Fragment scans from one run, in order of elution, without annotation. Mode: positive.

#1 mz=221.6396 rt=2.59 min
217.0560 14
210.0446 17
206.1183 37
199.0700 22
192.0343 15
181.0627 12
121.0643 14
112.0678 10
108.0535 15
107.0474 100

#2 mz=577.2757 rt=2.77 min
577.2748 15
425.0745 26
389.2176 14
287.0547 21
246.0458 14
244.1286 100
176.0894 22
147.0770 25
130.0579 16
120.0813 24

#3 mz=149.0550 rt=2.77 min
149.0587 100
139.9864 6
134.0380 5
131.9984 4
130.0848 5
120.0129 4
114.0277 9
110.0137 6
105.0326 15

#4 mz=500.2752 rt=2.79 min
469.1152 21
449.1126 25
421.1083 21
420.6985 21
324.2276 35
307.1964 21
236.1281 62
178.0504 26
177.0544 100
85.0266 22

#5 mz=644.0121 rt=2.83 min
644.0064 100
602.0316 11
583.1566 10
459.1615 10
439.6681 12
337.1115 14
329.0441 10
292.0519 10
234.1047 11
131.0862 10

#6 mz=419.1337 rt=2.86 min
417.2180 13
365.0991 16
294.1581 100
293.1476 55
204.1066 12
175.0867 17
142.0888 12
136.0778 27
131.0716 12
118.0885 27

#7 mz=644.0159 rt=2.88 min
644.0094 100
641.0036 12
610.1668 10
541.9836 10
540.4879 9
497.0470 11
462.0074 14
424.1062 9
327.9611 10
319.9248 10

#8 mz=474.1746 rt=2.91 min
360.1186 21
359.1131 100
343.1199 9
341.1035 19
329.1105 15
209.0421 10
191.0339 52
179.0369 29
129.0685 8
128.0709 12

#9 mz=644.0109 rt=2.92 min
644.0040 100
545.0040 9
536.6462 10
485.0082 11
455.1226 9
440.0653 10
382.0399 12
330.0498 9
329.2190 11
170.1420 9

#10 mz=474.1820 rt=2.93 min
360.1144 21
359.1150 100
341.1090 17
329.0938 14
263.1345 9
209.0454 10
200.9733 8
191.0351 66
179.0339 20
162.0075 10

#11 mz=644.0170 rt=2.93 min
637.8131 75
543.6824 73
471.1387 70
441.0187 80
385.0795 95
298.1157 70
292.1429 64
287.1712 84
225.9268 100
195.0357 70

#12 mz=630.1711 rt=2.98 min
630.1720 76
477.1191 23
476.1168 69
395.0666 27
377.0544 35
359.0435 20
331.1003 22
303.0858 100
177.0547 23
153.0185 23

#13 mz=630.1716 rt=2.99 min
630.1750 59
476.1174 55
465.1407 12
395.0659 15
377.0580 17
304.0887 18
303.0871 100
153.0185 26
129.0549 12
85.0274 23

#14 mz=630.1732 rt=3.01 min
630.1705 73
483.1109 13
476.1190 49
449.1411 12
377.0532 15
331.1028 12
304.0879 24
303.0874 100
177.0557 22
153.0178 29

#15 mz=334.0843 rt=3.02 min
320.1169 24
283.1075 18
214.1363 18
207.0678 19
205.0984 19
168.0228 18
166.0897 24
150.0642 28
149.0596 100
117.0382 21

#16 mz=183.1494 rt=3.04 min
183.1463 77
172.9762 9
161.1043 10
160.9680 10
159.9743 18
157.1413 13
156.1382 100
141.9633 14
137.0940 10
85.0632 15

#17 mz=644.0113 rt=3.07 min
644.0159 100
642.2325 15
641.3806 11
641.0176 18
545.3928 16
478.9586 10
372.1620 10
367.1655 13
303.1712 10
267.0800 10

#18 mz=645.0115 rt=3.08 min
645.0189 100
643.3041 84
642.2812 45
557.3768 51
456.0866 41
408.0193 41
317.1318 42
308.0648 40
303.0834 47
212.0496 48

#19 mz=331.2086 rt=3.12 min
331.2104 100
329.1968 7
295.1815 5
272.1237 5
243.0592 7
242.0727 5
206.1191 6
162.1091 5
149.0589 26
105.0336 5

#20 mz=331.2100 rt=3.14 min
331.2086 100
329.1969 9
303.1212 2
224.0847 2
208.0934 2
198.1174 3
181.0989 2
174.0797 3
166.0874 2
149.0597 30

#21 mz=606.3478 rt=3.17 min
603.3067 15
567.0613 11
513.0062 13
397.1310 14
330.2056 41
301.0719 14
243.1707 100
243.1412 20
177.1051 12
146.1138 12

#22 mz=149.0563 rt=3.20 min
144.9773 52
139.0508 41
137.0296 33
132.0818 41
130.0796 28
115.9902 31
105.0305 100

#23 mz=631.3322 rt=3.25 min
631.3287 29
447.1320 8
370.2112 18
316.1303 14
264.1424 9
263.1403 100
185.1297 10
175.0784 9
86.0992 10
84.0427 9

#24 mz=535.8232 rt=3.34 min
535.8206 69
527.8058 55
527.3098 100
517.1377 47
243.1540 45
210.1149 52
179.0129 58
176.9876 50
144.0787 67
112.1107 42

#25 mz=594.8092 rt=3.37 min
593.2074 16
592.3281 17
591.3165 21
402.1995 16
343.1674 18
297.1566 27
244.1307 100
183.1484 20
143.0874 17
130.0522 16

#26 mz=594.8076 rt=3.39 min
431.2100 21
430.2054 23
402.1942 44
343.1637 34
315.1736 25
297.1567 19
244.1294 100
226.1175 22
147.0752 23
143.0829 26

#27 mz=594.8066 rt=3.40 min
449.1499 35
430.2118 22
343.1635 34
288.0963 21
287.0923 84
244.1275 100
153.0174 24
147.0670 28
129.0569 26
85.0266 42

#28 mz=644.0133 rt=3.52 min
644.0131 100
635.6907 10
501.5624 12
446.1606 11
438.6510 9
396.2147 9
246.0752 14
221.1390 13
133.0848 14
133.0624 10

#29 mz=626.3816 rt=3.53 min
624.0316 19
623.0327 100
622.0287 5
541.0176 11
476.0056 4
393.9698 5
269.9427 4
247.9332 4
245.9328 4
133.0851 5

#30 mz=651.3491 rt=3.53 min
651.3539 23
649.3625 22
648.8627 24
648.3636 44
389.2271 18
337.1042 100
263.1365 25
248.1390 23
231.1150 24
223.1237 19

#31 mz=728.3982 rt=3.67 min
728.3965 100
671.2027 6
615.3105 17
587.3170 10
542.1899 6
405.1708 7
339.1705 12
305.0003 6
242.1129 6
224.1088 6

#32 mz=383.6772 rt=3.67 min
383.6748 100
382.0146 13
374.6723 24
355.1830 12
324.1111 11
318.2312 12
196.0669 10
191.0378 11
136.0750 11
96.0812 12

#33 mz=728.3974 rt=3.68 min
728.3961 100
700.4062 8
616.3098 7
615.3155 18
587.3270 9
502.2284 9
475.2404 7
474.2341 11
242.1157 7
224.1062 6

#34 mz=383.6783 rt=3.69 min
383.6801 100
374.6743 33
370.1714 13
298.9970 11
254.1059 15
241.0865 10
222.0613 12
219.1221 11
179.0128 12
152.0682 11

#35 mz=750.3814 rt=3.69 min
750.3804 100
721.7919 9
648.7283 11
620.9871 10
612.6223 11
557.1041 12
513.4564 12
426.9543 14
233.0631 9
166.0910 9

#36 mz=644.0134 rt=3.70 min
644.0082 100
641.3427 11
579.1327 12
537.1326 13
398.1844 14
329.1443 30
283.1450 11
218.0334 11
211.1173 12
140.0713 12

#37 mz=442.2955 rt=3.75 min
442.2962 100
424.2892 9
376.1614 8
331.0984 9
328.1927 11
325.0982 9
289.1917 7
191.1060 7
177.0587 7
91.0233 7

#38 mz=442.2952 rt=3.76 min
442.2973 100
426.9683 5
421.0921 6
390.0923 5
377.1797 6
315.1114 5
233.1304 6
180.1077 6
166.0877 6
143.0587 5

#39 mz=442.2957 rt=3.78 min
442.2969 100
419.1710 5
413.2066 6
325.1108 5
307.1628 5
241.0697 4
177.0543 18
138.1434 4
131.0441 5
117.0697 5

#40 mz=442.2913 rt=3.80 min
442.2964 100
410.3148 4
318.1602 4
191.0365 6
178.0565 4
177.0559 16
149.0885 5
145.0252 4
135.0307 3
86.0966 3

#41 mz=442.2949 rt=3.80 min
442.2958 100
440.2544 5
440.2205 4
368.2053 4
296.9229 5
188.1039 5
177.1136 6
177.0525 10
145.0272 6
133.0846 4

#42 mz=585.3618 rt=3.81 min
534.4882 12
487.5413 10
464.2168 11
361.2208 10
343.1659 100
331.1760 11
223.1442 19
199.1255 16
133.0835 19
107.0685 10

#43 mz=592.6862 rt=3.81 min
467.2434 4
466.2331 4
344.1693 19
343.1661 100
211.1218 3

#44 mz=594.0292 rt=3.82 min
592.3184 28
591.3153 60
467.2344 5
466.2351 5
345.1709 4
344.1688 26
343.1655 100
343.1141 3
177.1130 4
133.0852 5

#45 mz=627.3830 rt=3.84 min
625.0365 16
624.0335 100
417.5067 11
292.9392 12
248.9145 11
232.1310 14
177.1059 13
133.0896 12
133.0766 15
89.0603 24

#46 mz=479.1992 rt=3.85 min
477.2881 59
477.2559 46
359.1562 76
337.1060 52
188.1022 74
177.1088 49
133.0833 100
124.0786 46
91.0534 43
89.0610 66

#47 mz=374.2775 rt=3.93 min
374.2759 9
356.2661 34
355.2634 100
213.1633 9
159.1170 8
147.1171 6
145.1017 7
135.1157 5
133.0998 5
131.0863 5

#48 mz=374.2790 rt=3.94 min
374.2788 8
356.2670 29
355.2639 100
337.2542 6
213.1652 11
161.1332 5
159.1167 8
145.1022 7
133.1003 6
107.0867 5

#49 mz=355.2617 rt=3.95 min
355.2629 100
247.1640 5
241.1924 5
227.1792 7
213.1640 13
199.1469 6
161.1349 6
159.1220 5
157.1017 7
119.0839 7

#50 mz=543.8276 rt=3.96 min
221.1434 47
210.1161 39
199.1289 23
177.1116 100
155.1036 38
133.0877 75
131.0661 22
124.0768 27
102.0662 37
89.0599 59

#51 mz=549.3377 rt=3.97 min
254.1406 21
221.1386 42
210.1159 43
199.1264 21
177.1166 56
168.1052 21
133.0861 100
124.0787 22
102.0682 26
89.0587 40

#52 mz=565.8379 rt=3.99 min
221.1341 42
188.1048 23
177.1140 69
155.0981 39
146.0955 31
144.0773 28
133.0855 100
89.0601 33
87.0436 26
80.0534 32

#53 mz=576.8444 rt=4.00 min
221.1391 17
188.1054 17
177.1156 26
166.0937 16
155.0982 18
146.0943 13
133.0875 100
124.0802 23
102.0656 12
89.0590 40

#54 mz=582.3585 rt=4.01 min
243.1518 23
221.1381 28
199.1292 33
177.1111 58
146.0944 22
133.0863 100
124.0818 29
102.0723 17
89.0594 83
80.0551 28

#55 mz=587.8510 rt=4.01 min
344.1708 13
343.1682 100
221.1419 7
177.1134 21
166.0901 8
144.0791 8
133.0863 17
124.0802 8
102.0677 8
89.0592 19

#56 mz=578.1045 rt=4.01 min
232.1252 15
199.1272 21
177.1124 100
155.0961 18
146.0979 27
144.0785 29
133.0863 100
102.0687 22
89.0607 59
87.0427 17

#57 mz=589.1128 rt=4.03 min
467.2465 7
344.1716 24
343.1685 100
199.1285 6
177.1138 20
164.0706 7
133.0869 16
102.0684 7
89.0605 19
87.0452 7

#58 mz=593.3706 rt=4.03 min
591.3230 40
467.2401 5
466.2282 7
345.1707 6
344.1703 18
343.1689 100
164.0732 4
140.0691 6
133.0869 14
89.0596 9

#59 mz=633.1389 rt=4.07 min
221.1424 19
199.1262 22
188.1075 21
177.1126 80
155.1010 22
146.0954 26
133.0869 100
102.0689 27
89.0606 83
80.0548 20

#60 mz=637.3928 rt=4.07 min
221.1392 29
199.1272 39
190.1255 19
177.1154 92
166.0898 24
155.1002 26
146.0954 28
133.0860 100
124.0804 62
89.0600 55

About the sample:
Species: Homo sapiens
MS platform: impact
Preparation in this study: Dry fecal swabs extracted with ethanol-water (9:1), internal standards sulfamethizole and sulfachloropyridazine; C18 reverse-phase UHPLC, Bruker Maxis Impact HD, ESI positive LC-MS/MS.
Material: feces
Clinical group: healthy
Method: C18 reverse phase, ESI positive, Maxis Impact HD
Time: day 6
Extract: ethanol-water (9:1)
Title: Malawi Legume Study
